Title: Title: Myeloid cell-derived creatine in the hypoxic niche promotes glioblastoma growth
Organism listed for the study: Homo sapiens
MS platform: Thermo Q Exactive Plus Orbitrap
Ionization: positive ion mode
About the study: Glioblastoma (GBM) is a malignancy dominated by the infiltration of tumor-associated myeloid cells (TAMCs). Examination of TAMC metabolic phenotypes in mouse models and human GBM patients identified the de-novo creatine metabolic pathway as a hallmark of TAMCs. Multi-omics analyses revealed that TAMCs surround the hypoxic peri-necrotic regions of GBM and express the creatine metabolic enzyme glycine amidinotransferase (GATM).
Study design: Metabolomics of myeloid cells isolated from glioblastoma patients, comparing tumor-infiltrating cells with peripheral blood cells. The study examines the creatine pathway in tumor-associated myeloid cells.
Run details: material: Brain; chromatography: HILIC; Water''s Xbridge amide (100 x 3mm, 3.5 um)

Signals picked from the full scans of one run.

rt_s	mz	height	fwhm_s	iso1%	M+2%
708	132.1086	7.0e4	31	-	-
708	300.0798	7.0e4	10	-	-
710	165.0509	1.0e6	41	-	-
710	219.0975	8.2e5	16	11	-
710	285.1192	4.6e5	18	-	-
710	292.1137	4.5e5	25	-	-
710	172.1192	4.5e5	39	-	-
710	278.0981	4.3e5	27	-	-
710	267.1338	2.8e5	16	-	-
710	117.1134	2.5e5	33	-	-
710	309.1291	2.5e5	22	-	-
710	375.0979	1.7e5	35	-	-
710	342.1659	1.6e5	16	-	-
710	279.1549	1.3e5	14	-	-
710	155.0871	1.2e5	31	-	-
710	94.9296	1.2e5	33	-	-
710	224.0880	7.5e4	29	-	-
710	172.1525	7.5e4	61	-	-
710	314.0956	6.8e4	20	-	-
710	235.1651	6.1e4	19	-	-
710	147.0844	5.3e4	20	-	-
710	104.0724	5.1e4	21	-	-
712	303.2025	1.2e6	14	12	-
712	181.0284	1.0e6	41	7	-
712	249.0959	6.6e5	12	-	-
712	265.0697	6.1e5	10	-	-
712	222.0549	4.1e5	39	-	-
712	153.0901	3.5e5	29	-	-
712	225.0719	2.3e5	41	-	-
712	200.0229	2.1e5	39	-	-
712	167.0484	1.7e5	39	-	-
712	301.1158	1.7e5	10	-	-
712	183.0615	1.7e5	35	-	-
712	281.0895	1.2e5	37	-	-
712	349.1350	1.2e5	37	-	-
712	325.1843	1.1e5	12	-	-
712	651.8193	1.1e5	16	-	-
712	184.0455	1.0e5	37	-	-
712	402.0976	8.1e4	35	-	-
712	191.1388	7.9e4	16	-	-
